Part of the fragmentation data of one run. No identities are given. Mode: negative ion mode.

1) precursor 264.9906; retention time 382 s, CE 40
{"peak_list": [[68.995, 21], [96.959, 119], [112.986, 17], [116.995, 31], [128.995, 52], [154.994, 21], [166.992, 36], [176.996, 49], [178.992, 278], [185.004, 18], [194.988, 44], [197.002, 56], [199.000, 15], [204.992, 36], [205.011, 27], [214.992, 44], [216.989, 461], [224.996, 90], [225.014, 19], [236.998, 14], [244.943, 15], [244.983, 467], [264.989, 999]]}

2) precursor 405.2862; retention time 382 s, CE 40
{"peak_list": [[68.995, 146], [92.995, 177], [108.990, 136], [116.996, 144], [154.993, 147], [178.993, 134], [190.994, 135], [192.991, 135], [202.995, 136], [204.991, 160], [216.992, 131], [228.990, 171], [237.000, 201], [240.989, 999], [248.998, 136], [250.995, 132], [252.991, 151], [254.989, 261], [257.009, 171], [260.995, 762], [266.990, 144], [268.989, 217], [276.987, 508], [278.991, 355], [281.002, 708], [288.993, 196], [290.990, 224], [296.995, 364], [301.009, 378], [304.990, 421], [316.991, 248], [324.989, 936], [344.994, 621], [359.285, 254], [364.998, 897], [385.003, 803]]}

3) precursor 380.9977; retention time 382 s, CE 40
{"peak_list": [[68.995, 53], [92.995, 65], [116.996, 70], [140.996, 84], [174.957, 48], [176.997, 43], [178.994, 73], [214.996, 79], [216.992, 76], [226.995, 50], [228.989, 121], [233.004, 57], [240.991, 42], [242.989, 43], [244.986, 59], [250.996, 56], [252.993, 240], [256.987, 54], [261.001, 73], [264.989, 158], [266.991, 81], [272.996, 122], [276.994, 107], [280.989, 163], [290.986, 263], [292.991, 120], [294.986, 121], [297.001, 69], [300.997, 403], [302.991, 42], [312.997, 120], [314.991, 65], [320.994, 327], [340.992, 757], [360.999, 485], [381.003, 999]]}

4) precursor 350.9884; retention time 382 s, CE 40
{"peak_list": [[92.995, 85], [116.996, 124], [165.127, 186], [166.994, 114], [178.992, 189], [193.084, 341], [194.989, 90], [202.994, 116], [214.992, 230], [216.989, 311], [221.116, 147], [226.993, 154], [231.103, 97], [233.116, 984], [235.000, 167], [240.989, 225], [242.991, 126], [244.984, 211], [246.999, 147], [249.110, 145], [250.992, 208], [251.126, 378], [262.993, 214], [264.989, 225], [265.053, 92], [266.990, 188], [271.001, 254], [277.078, 92], [282.984, 98], [283.006, 115], [290.984, 999], [302.991, 300], [305.071, 575], [310.992, 699], [330.996, 645], [336.065, 216]]}

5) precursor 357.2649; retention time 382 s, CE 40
{"peak_list": [[57.033, 117], [71.049, 47], [85.065, 151], [92.995, 22], [112.984, 43], [116.996, 25], [141.129, 27], [155.143, 48], [169.125, 22], [185.154, 35], [197.154, 131], [213.186, 179], [214.757, 49], [221.118, 48], [225.185, 62], [240.989, 37], [241.221, 23], [243.100, 103], [266.991, 56], [268.984, 47], [276.994, 59], [279.236, 20], [288.994, 23], [289.105, 60], [290.990, 23], [295.269, 26], [296.997, 60], [297.245, 44], [301.000, 26], [311.089, 52], [311.263, 29], [313.275, 500], [316.990, 94], [336.999, 97], [339.259, 26], [357.265, 999]]}

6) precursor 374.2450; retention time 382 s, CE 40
{"peak_list": [[101.061, 6], [232.109, 49], [289.180, 11], [290.188, 19], [316.167, 12], [358.222, 6], [374.245, 999]]}

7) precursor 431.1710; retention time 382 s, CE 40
{"peak_list": [[116.995, 139], [158.979, 290], [202.996, 185], [214.815, 999], [214.994, 154], [218.988, 133], [226.970, 161], [226.995, 285], [228.991, 169], [240.990, 148], [247.002, 251], [256.987, 174], [259.003, 152], [262.993, 134], [264.994, 309], [276.992, 152], [278.991, 204], [283.003, 250], [287.014, 218], [290.990, 141], [300.982, 216], [302.985, 418], [306.986, 248], [310.998, 274], [314.990, 168], [322.998, 207], [326.991, 209], [330.989, 356], [342.990, 333], [346.998, 135], [350.996, 627], [362.993, 131], [370.998, 552], [390.996, 794], [411.003, 871], [431.167, 504]]}

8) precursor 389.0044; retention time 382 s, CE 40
{"peak_list": [[92.995, 191], [112.985, 67], [116.996, 73], [146.988, 66], [154.993, 80], [166.994, 80], [178.995, 86], [180.991, 58], [204.992, 99], [214.996, 133], [216.992, 143], [232.984, 60], [233.007, 73], [238.996, 81], [240.993, 115], [252.964, 70], [252.989, 275], [262.994, 59], [264.989, 196], [272.998, 69], [278.989, 66], [280.989, 249], [285.000, 96], [288.995, 295], [290.989, 75], [300.995, 378], [302.993, 151], [304.987, 96], [308.996, 322], [321.000, 105], [328.993, 568], [340.993, 128], [343.156, 61], [349.001, 546], [368.997, 569], [389.002, 999]]}

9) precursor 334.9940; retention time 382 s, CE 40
{"peak_list": [[68.995, 52], [108.991, 81], [116.996, 64], [132.992, 74], [140.997, 66], [142.993, 88], [154.994, 71], [170.987, 114], [178.995, 161], [190.993, 130], [192.991, 47], [198.984, 80], [211.001, 68], [215.790, 177], [216.989, 172], [218.991, 157], [226.992, 196], [227.015, 54], [228.989, 404], [231.008, 54], [238.996, 57], [240.993, 57], [244.988, 109], [247.001, 179], [249.000, 81], [254.991, 99], [264.989, 113], [266.991, 506], [274.999, 258], [286.998, 56], [294.987, 470], [295.016, 143], [300.997, 65], [306.987, 107], [314.994, 723], [334.999, 999]]}

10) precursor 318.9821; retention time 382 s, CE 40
{"peak_list": [[68.995, 79], [92.996, 98], [112.985, 96], [116.995, 366], [118.992, 137], [154.992, 137], [164.997, 64], [166.992, 129], [170.989, 87], [182.987, 162], [190.995, 142], [202.993, 178], [204.989, 293], [210.999, 95], [214.996, 58], [215.895, 200], [218.987, 106], [222.998, 107], [228.989, 111], [230.990, 110], [231.009, 74], [232.984, 366], [238.992, 292], [240.994, 53], [249.000, 86], [250.997, 242], [252.993, 76], [254.985, 185], [259.000, 216], [268.989, 61], [270.985, 128], [271.009, 67], [278.991, 999], [279.025, 123], [290.985, 245], [298.993, 793]]}

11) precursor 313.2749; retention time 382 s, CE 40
{"peak_list": [[57.033, 79], [71.050, 31], [85.065, 122], [92.995, 39], [116.996, 25], [140.995, 41], [155.145, 35], [176.998, 32], [178.992, 101], [197.005, 28], [197.154, 125], [202.995, 31], [204.991, 22], [205.010, 22], [206.987, 57], [212.999, 25], [213.186, 180], [214.995, 27], [216.989, 103], [224.996, 40], [225.185, 45], [226.993, 42], [228.993, 48], [233.004, 47], [242.985, 78], [244.988, 131], [247.003, 24], [252.993, 268], [253.020, 22], [264.988, 128], [272.999, 340], [285.001, 23], [292.991, 214], [297.248, 32], [300.983, 31], [313.275, 999]]}

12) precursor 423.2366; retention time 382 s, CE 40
{"peak_list": [[57.033, 113], [85.065, 165], [92.995, 78], [116.995, 70], [125.096, 111], [155.145, 86], [197.154, 300], [209.131, 61], [211.000, 58], [213.185, 448], [214.045, 406], [218.985, 55], [228.992, 77], [240.991, 58], [247.000, 54], [266.991, 100], [274.996, 114], [276.993, 73], [278.986, 425], [292.987, 59], [295.004, 80], [298.992, 343], [300.988, 108], [311.259, 265], [314.992, 189], [316.990, 81], [319.000, 224], [339.003, 57], [342.988, 224], [355.249, 999], [359.272, 235], [362.995, 309], [377.237, 100], [382.991, 303], [403.002, 244], [423.237, 580]]}

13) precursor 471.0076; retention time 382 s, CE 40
{"peak_list": [[92.995, 146], [112.985, 158], [116.995, 102], [166.994, 93], [170.988, 90], [182.989, 87], [190.994, 100], [199.000, 91], [213.985, 92], [214.020, 334], [214.059, 335], [214.092, 110], [214.995, 89], [238.995, 114], [240.992, 108], [266.991, 106], [276.992, 150], [278.987, 117], [298.995, 96], [301.007, 95], [314.990, 150], [324.995, 124], [326.992, 140], [342.993, 137], [346.999, 198], [350.992, 171], [362.992, 110], [364.987, 139], [366.983, 89], [370.989, 99], [390.995, 301], [402.996, 97], [411.002, 287], [431.005, 296], [451.004, 352], [471.010, 999]]}

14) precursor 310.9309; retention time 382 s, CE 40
{"peak_list": [[57.033, 36], [85.065, 37], [118.965, 82], [125.097, 31], [146.960, 511], [150.055, 39], [174.955, 999], [175.112, 57], [178.992, 41], [197.154, 84], [202.993, 101], [204.989, 65], [213.186, 138], [216.989, 50], [222.999, 81], [230.986, 56], [240.989, 89], [242.944, 80], [243.100, 889], [244.988, 44], [250.993, 160], [261.110, 51], [262.998, 33], [271.002, 144], [290.992, 359], [291.019, 50], [292.199, 45], [300.999, 31]]}

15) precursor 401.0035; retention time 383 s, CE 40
{"peak_list": [[112.986, 57], [116.996, 71], [140.997, 67], [178.994, 87], [190.994, 57], [214.993, 57], [215.046, 97], [215.072, 219], [216.991, 94], [226.995, 56], [228.988, 182], [237.017, 68], [247.002, 67], [248.999, 71], [252.993, 128], [256.984, 116], [264.989, 193], [266.987, 170], [274.997, 53], [276.995, 122], [280.986, 72], [285.000, 67], [290.986, 218], [292.991, 144], [294.982, 57], [296.996, 148], [300.998, 283], [312.996, 113], [314.993, 114], [320.995, 213], [333.000, 53], [340.992, 647], [352.992, 89], [360.999, 362], [381.002, 492], [401.006, 999]]}

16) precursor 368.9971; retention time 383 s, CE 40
{"peak_list": [[92.996, 57], [116.996, 58], [164.927, 103], [166.994, 59], [174.957, 54], [178.994, 74], [202.994, 49], [204.991, 61], [205.010, 69], [214.994, 54], [216.990, 160], [221.004, 46], [225.017, 53], [235.001, 46], [238.996, 67], [240.988, 146], [244.987, 70], [248.999, 47], [252.988, 173], [260.998, 52], [264.989, 141], [268.988, 97], [269.012, 65], [272.997, 54], [278.990, 93], [280.983, 147], [282.986, 76], [285.002, 78], [288.995, 325], [302.992, 95], [308.997, 347], [325.242, 54], [328.992, 719], [340.991, 62], [348.998, 584], [369.002, 999]]}

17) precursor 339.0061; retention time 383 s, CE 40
{"peak_list": [[68.995, 82], [92.995, 196], [116.995, 215], [140.997, 73], [142.994, 73], [154.994, 108], [164.997, 70], [166.994, 83], [170.989, 90], [182.990, 115], [202.995, 245], [204.990, 162], [214.995, 84], [215.957, 115], [215.983, 213], [222.999, 196], [228.992, 146], [230.991, 183], [232.988, 171], [235.002, 98], [238.992, 282], [240.993, 112], [249.000, 112], [250.993, 414], [252.993, 165], [254.990, 266], [259.002, 229], [268.989, 128], [271.004, 203], [278.992, 999], [279.024, 144], [288.995, 120], [290.992, 584], [298.950, 76], [298.999, 957], [318.991, 682]]}

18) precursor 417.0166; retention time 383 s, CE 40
{"peak_list": [[92.996, 255], [108.990, 153], [112.986, 136], [116.996, 140], [142.993, 140], [154.993, 131], [170.989, 204], [178.994, 158], [202.995, 151], [216.991, 169], [228.992, 157], [240.989, 492], [248.999, 222], [250.995, 126], [252.993, 405], [264.991, 174], [266.990, 210], [268.986, 157], [271.002, 171], [272.995, 410], [278.990, 138], [280.985, 149], [288.994, 534], [290.986, 792], [293.005, 179], [300.997, 313], [308.997, 346], [310.996, 169], [313.010, 281], [316.992, 440], [326.990, 215], [328.992, 313], [336.999, 669], [356.995, 835], [376.998, 890], [397.005, 999]]}

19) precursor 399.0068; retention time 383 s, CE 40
{"peak_list": [[92.996, 59], [108.990, 56], [116.996, 67], [178.994, 59], [190.994, 54], [202.995, 66], [211.001, 62], [214.995, 87], [216.992, 91], [223.002, 66], [228.992, 72], [231.010, 55], [235.000, 120], [240.993, 102], [250.997, 93], [252.993, 145], [255.008, 90], [266.990, 78], [271.002, 74], [273.000, 91], [275.016, 55], [288.995, 88], [290.992, 351], [298.999, 143], [302.992, 73], [311.000, 81], [318.988, 327], [330.242, 105], [330.992, 102], [331.248, 348], [338.995, 431], [352.223, 69], [353.228, 123], [358.991, 492], [378.997, 404], [399.005, 999]]}

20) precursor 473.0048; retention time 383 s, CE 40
{"peak_list": [[66.920, 100], [86.986, 161], [101.875, 115], [185.163, 97], [192.992, 115], [214.995, 155], [224.998, 121], [240.990, 204], [252.992, 142], [266.988, 116], [269.008, 138], [276.991, 182], [278.989, 148], [283.006, 99], [285.002, 112], [290.987, 122], [300.987, 358], [306.984, 133], [324.995, 228], [326.992, 293], [328.982, 999], [332.997, 136], [348.988, 591], [352.988, 132], [364.987, 213], [369.003, 345], [385.012, 120], [392.988, 212], [413.001, 347], [432.996, 574], [453.012, 684]]}

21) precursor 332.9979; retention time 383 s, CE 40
{"peak_list": [[112.986, 69], [116.996, 82], [128.996, 66], [132.991, 48], [140.996, 86], [160.017, 46], [166.993, 51], [175.042, 89], [176.998, 55], [178.992, 185], [197.004, 85], [206.989, 79], [209.004, 48], [213.852, 172], [213.878, 244], [214.995, 62], [216.989, 320], [224.999, 76], [226.996, 103], [228.989, 149], [233.006, 70], [244.987, 137], [245.009, 75], [248.997, 61], [252.993, 301], [264.988, 469], [265.148, 52], [266.986, 310], [272.999, 334], [284.996, 149], [292.990, 345], [300.985, 110], [301.111, 55], [304.987, 60], [312.998, 492], [332.998, 999]]}

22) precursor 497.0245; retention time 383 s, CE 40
{"peak_list": [[112.986, 298], [128.997, 215], [157.012, 312], [188.999, 210], [204.989, 254], [216.990, 337], [226.994, 286], [228.991, 290], [240.992, 257], [247.004, 215], [253.011, 289], [264.988, 999], [273.017, 238], [284.997, 259], [288.993, 274], [292.989, 675], [293.024, 372], [300.975, 562], [301.015, 381], [302.989, 223], [305.006, 275], [312.995, 704], [313.033, 257], [321.002, 400], [333.002, 710], [348.997, 319], [353.003, 641], [373.011, 647], [376.988, 332], [388.991, 229], [396.997, 567], [416.995, 586], [437.010, 717], [457.004, 597], [477.015, 837]]}

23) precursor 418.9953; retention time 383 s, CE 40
{"peak_list": [[92.996, 202], [116.996, 196], [154.993, 184], [178.993, 174], [202.994, 163], [214.992, 355], [216.992, 215], [226.994, 164], [228.992, 328], [234.997, 336], [247.000, 182], [250.994, 160], [252.994, 229], [255.008, 305], [264.994, 261], [266.990, 457], [271.002, 190], [275.015, 297], [288.993, 211], [290.992, 385], [292.987, 168], [294.986, 355], [295.021, 200], [298.999, 261], [301.002, 277], [302.990, 201], [305.076, 156], [314.993, 436], [319.000, 333], [330.986, 199], [334.999, 216], [338.995, 899], [350.992, 154], [358.997, 795], [378.993, 999], [399.004, 832]]}

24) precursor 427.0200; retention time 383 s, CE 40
{"peak_list": [[112.986, 429], [178.994, 168], [190.101, 219], [214.994, 219], [222.964, 304], [228.993, 205], [238.994, 174], [240.992, 309], [247.173, 258], [252.992, 414], [259.001, 166], [262.998, 292], [271.002, 216], [276.992, 225], [279.009, 192], [282.999, 487], [286.994, 171], [290.993, 418], [291.162, 690], [298.998, 179], [300.997, 616], [303.010, 233], [307.004, 224], [314.284, 369], [318.988, 349], [326.994, 801], [338.994, 418], [340.987, 216], [342.980, 172], [346.991, 845], [358.269, 779], [359.000, 401], [359.283, 389], [366.994, 893], [387.001, 818], [407.006, 999]]}

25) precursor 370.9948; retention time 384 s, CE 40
{"peak_list": [[57.034, 132], [92.996, 231], [116.996, 173], [166.926, 136], [166.994, 150], [170.988, 126], [178.994, 168], [182.989, 136], [194.989, 125], [204.991, 131], [214.996, 336], [216.989, 427], [219.210, 328], [226.996, 174], [227.168, 130], [235.002, 238], [240.992, 173], [242.991, 207], [244.984, 339], [247.003, 192], [250.997, 220], [252.991, 124], [262.993, 446], [264.989, 429], [266.991, 406], [271.003, 248], [283.004, 205], [286.998, 256], [290.993, 890], [302.985, 835], [304.990, 180], [310.998, 572], [323.000, 242], [327.258, 232], [330.994, 700], [350.997, 999]]}

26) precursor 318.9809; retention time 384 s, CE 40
{"peak_list": [[92.995, 97], [112.985, 133], [114.990, 66], [116.995, 383], [118.992, 508], [154.991, 148], [166.992, 136], [168.989, 797], [170.989, 88], [179.109, 71], [182.988, 168], [190.993, 129], [202.992, 223], [204.989, 307], [207.102, 205], [210.998, 102], [214.995, 75], [218.987, 114], [223.002, 78], [228.989, 110], [230.990, 140], [232.983, 358], [238.992, 312], [240.992, 63], [248.999, 68], [250.992, 238], [252.989, 109], [254.986, 161], [259.000, 311], [268.988, 65], [270.984, 127], [271.007, 81], [278.991, 999], [279.016, 170], [290.985, 276], [298.993, 875]]}

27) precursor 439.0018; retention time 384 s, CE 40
{"peak_list": [[92.995, 71], [108.990, 81], [112.985, 113], [192.991, 98], [216.991, 99], [228.992, 133], [235.002, 74], [240.992, 71], [247.001, 94], [250.993, 102], [252.992, 89], [262.996, 95], [264.993, 149], [266.989, 132], [288.990, 72], [290.990, 101], [292.988, 132], [298.999, 71], [300.999, 139], [302.991, 200], [312.993, 90], [314.992, 170], [319.002, 85], [329.993, 69], [330.990, 154], [334.998, 93], [338.994, 233], [348.995, 73], [350.992, 128], [352.995, 67], [358.990, 269], [371.250, 201], [378.993, 477], [399.001, 399], [419.002, 481], [439.007, 999]]}

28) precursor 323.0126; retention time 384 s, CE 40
{"peak_list": [[92.995, 104], [96.959, 117], [116.995, 125], [140.996, 66], [154.994, 80], [166.992, 141], [178.992, 142], [187.001, 69], [190.994, 62], [192.992, 75], [199.001, 69], [214.992, 271], [215.069, 224], [216.989, 586], [219.008, 61], [226.996, 80], [228.989, 100], [232.987, 76], [235.000, 248], [236.999, 62], [242.991, 163], [247.002, 58], [252.994, 109], [254.990, 253], [255.013, 70], [256.988, 89], [262.992, 415], [265.054, 73], [266.990, 77], [272.999, 87], [274.999, 83], [282.985, 619], [283.014, 329], [300.992, 70], [302.993, 999], [308.074, 83]]}

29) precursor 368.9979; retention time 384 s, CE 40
{"peak_list": [[68.995, 49], [92.995, 76], [116.996, 58], [164.926, 135], [164.997, 49], [166.994, 53], [170.988, 48], [178.994, 73], [202.995, 77], [204.991, 61], [205.010, 49], [214.996, 70], [216.989, 184], [232.917, 52], [232.987, 66], [238.995, 64], [240.993, 173], [244.986, 67], [252.988, 223], [261.000, 53], [264.989, 178], [268.988, 160], [273.000, 76], [278.990, 112], [280.989, 172], [282.985, 76], [285.000, 97], [288.994, 324], [300.991, 90], [302.991, 81], [304.987, 65], [308.996, 336], [321.000, 83], [328.991, 801], [348.998, 667], [369.002, 999]]}

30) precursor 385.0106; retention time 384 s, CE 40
{"peak_list": [[112.985, 999], [180.972, 150], [240.989, 49], [248.961, 137], [276.988, 52], [278.986, 75], [296.994, 31], [304.981, 45], [324.989, 88], [344.984, 77], [364.981, 120]]}

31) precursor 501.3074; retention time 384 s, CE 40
{"peak_list": [[57.033, 999], [59.013, 324], [71.013, 33], [99.044, 696], [101.023, 295], [125.024, 42], [143.035, 48], [213.188, 49], [213.915, 70], [213.941, 364], [240.991, 37], [276.995, 74], [279.236, 40], [290.989, 51], [296.994, 125], [301.003, 100], [317.005, 91], [337.014, 99], [357.019, 87], [357.264, 197], [377.028, 47], [381.005, 33], [400.990, 56], [420.999, 35], [433.014, 32], [461.002, 43], [481.014, 41], [501.308, 734]]}

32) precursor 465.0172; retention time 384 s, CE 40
{"peak_list": [[92.995, 262], [96.960, 476], [112.985, 801], [152.997, 333], [214.996, 234], [221.004, 233], [233.118, 356], [238.997, 229], [241.012, 263], [252.993, 656], [261.018, 298], [261.115, 440], [272.999, 478], [280.988, 420], [288.994, 502], [290.989, 248], [293.006, 227], [300.992, 951], [314.991, 265], [318.984, 279], [321.001, 673], [329.234, 999], [336.995, 307], [338.992, 340], [341.004, 599], [345.001, 433], [351.221, 609], [356.996, 228], [361.010, 429], [364.995, 743], [376.994, 243], [384.989, 714], [397.221, 965], [404.998, 804], [425.001, 705], [445.004, 991]]}

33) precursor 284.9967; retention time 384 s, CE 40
{"peak_list": [[59.013, 88], [71.013, 37], [116.995, 52], [120.961, 32], [128.995, 54], [140.995, 43], [148.956, 69], [154.992, 54], [166.992, 65], [176.996, 77], [178.992, 414], [194.988, 62], [197.002, 77], [197.153, 34], [198.999, 48], [204.991, 33], [213.187, 50], [214.992, 66], [216.989, 539], [218.986, 32], [224.996, 118], [228.989, 36], [236.997, 50], [244.982, 659], [256.986, 59], [264.988, 999], [284.997, 850]]}

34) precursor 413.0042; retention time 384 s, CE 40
{"peak_list": [[108.990, 124], [178.993, 133], [190.993, 103], [192.991, 139], [214.757, 686], [218.988, 99], [223.002, 100], [228.991, 174], [229.012, 129], [240.990, 400], [255.057, 100], [256.986, 178], [264.993, 325], [267.097, 204], [268.987, 166], [276.994, 237], [278.990, 255], [288.996, 217], [292.990, 192], [295.090, 127], [300.970, 131], [301.008, 174], [302.987, 336], [304.987, 181], [306.987, 277], [309.001, 237], [312.995, 333], [322.996, 113], [324.996, 276], [326.991, 98], [332.995, 579], [344.995, 118], [352.993, 999], [364.987, 135], [372.997, 782], [393.003, 821]]}

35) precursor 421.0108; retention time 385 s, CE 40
{"peak_list": [[92.996, 47], [112.985, 31], [116.996, 36], [148.958, 61], [213.818, 255], [216.991, 30], [226.997, 39], [228.993, 56], [248.998, 32], [252.993, 38], [256.985, 32], [264.989, 90], [266.991, 54], [276.993, 35], [284.937, 41], [290.991, 50], [292.990, 45], [297.002, 45], [300.996, 131], [312.996, 56], [314.994, 58], [320.996, 69], [333.002, 41], [340.994, 163], [352.992, 66], [361.002, 115], [374.196, 46], [374.245, 999], [375.249, 262], [380.995, 128], [401.007, 150]]}

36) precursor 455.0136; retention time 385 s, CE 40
{"peak_list": [[92.995, 111], [112.986, 276], [116.996, 97], [154.993, 87], [216.992, 79], [218.990, 86], [223.000, 126], [238.995, 82], [240.993, 253], [252.992, 80], [254.986, 81], [266.987, 114], [268.987, 128], [276.993, 81], [281.006, 79], [286.998, 184], [290.985, 999], [298.997, 101], [300.990, 312], [304.988, 87], [307.004, 190], [310.992, 498], [324.996, 95], [326.994, 356], [328.989, 125], [331.000, 589], [346.999, 81], [351.009, 247], [354.994, 309], [366.989, 137], [374.997, 400], [387.246, 200], [395.002, 381], [409.229, 88], [415.003, 437], [435.010, 553]]}

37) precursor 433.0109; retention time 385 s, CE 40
{"peak_list": [[92.995, 152], [178.994, 139], [215.785, 299], [215.812, 493], [216.992, 185], [228.989, 140], [229.012, 156], [238.994, 141], [240.989, 550], [249.018, 156], [256.986, 165], [260.999, 224], [264.992, 148], [268.947, 293], [268.983, 359], [276.994, 221], [278.991, 282], [284.974, 999], [288.995, 414], [300.992, 209], [302.989, 189], [304.988, 165], [306.987, 267], [308.996, 349], [312.996, 315], [324.996, 231], [326.992, 230], [329.006, 213], [332.995, 364], [344.999, 217], [348.994, 146], [352.993, 770], [364.995, 254], [372.999, 666], [393.000, 718], [413.004, 777]]}

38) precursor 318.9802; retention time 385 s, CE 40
{"peak_list": [[92.995, 33], [112.985, 46], [116.994, 130], [118.991, 530], [154.991, 68], [166.994, 40], [168.989, 999], [170.989, 32], [179.109, 34], [182.988, 71], [190.994, 37], [202.993, 70], [204.989, 112], [207.103, 98], [211.000, 32], [218.990, 43], [223.001, 34], [228.988, 57], [230.990, 51], [232.984, 113], [238.992, 119], [248.998, 41], [250.992, 84], [252.992, 33], [254.985, 58], [259.000, 127], [270.983, 42], [278.990, 345], [279.020, 35], [290.985, 84], [298.995, 268]]}

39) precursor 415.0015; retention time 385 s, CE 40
{"peak_list": [[68.995, 84], [92.995, 79], [116.995, 77], [178.994, 72], [202.995, 97], [215.238, 345], [215.263, 105], [218.988, 86], [223.001, 92], [228.991, 80], [238.995, 151], [240.989, 231], [247.001, 87], [250.996, 172], [259.003, 126], [266.991, 160], [268.988, 177], [271.001, 204], [274.996, 87], [276.992, 96], [286.998, 158], [288.995, 139], [290.991, 141], [295.002, 110], [301.007, 93], [306.987, 148], [310.993, 76], [314.993, 423], [326.985, 288], [328.989, 173], [334.990, 310], [346.995, 85], [354.991, 374], [374.998, 422], [395.003, 455], [415.005, 999]]}

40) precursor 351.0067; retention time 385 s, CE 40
{"peak_list": [[92.995, 73], [116.996, 123], [140.997, 80], [165.130, 78], [166.994, 124], [178.992, 201], [193.084, 245], [194.990, 126], [202.995, 114], [204.992, 81], [214.993, 222], [216.989, 279], [221.120, 106], [223.003, 75], [233.116, 494], [235.002, 107], [240.988, 175], [242.991, 110], [244.984, 190], [247.001, 159], [249.114, 117], [250.998, 175], [251.127, 192], [262.992, 234], [264.989, 227], [265.056, 74], [266.991, 175], [271.002, 254], [283.005, 98], [290.992, 999], [300.995, 114], [302.992, 352], [305.074, 72], [310.993, 642], [330.997, 639], [336.064, 192]]}

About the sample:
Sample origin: Triticum aestivum
MS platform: Thermo Q Exactive HF-X Orbitrap
Study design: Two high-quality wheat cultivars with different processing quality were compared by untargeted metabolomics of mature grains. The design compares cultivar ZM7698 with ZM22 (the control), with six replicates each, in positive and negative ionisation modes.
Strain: Zhengmai 7698
Material: grain
Method: negative polarity, C18
Extract: 80% methanol
Sample: cultivar: ZM7698
Study: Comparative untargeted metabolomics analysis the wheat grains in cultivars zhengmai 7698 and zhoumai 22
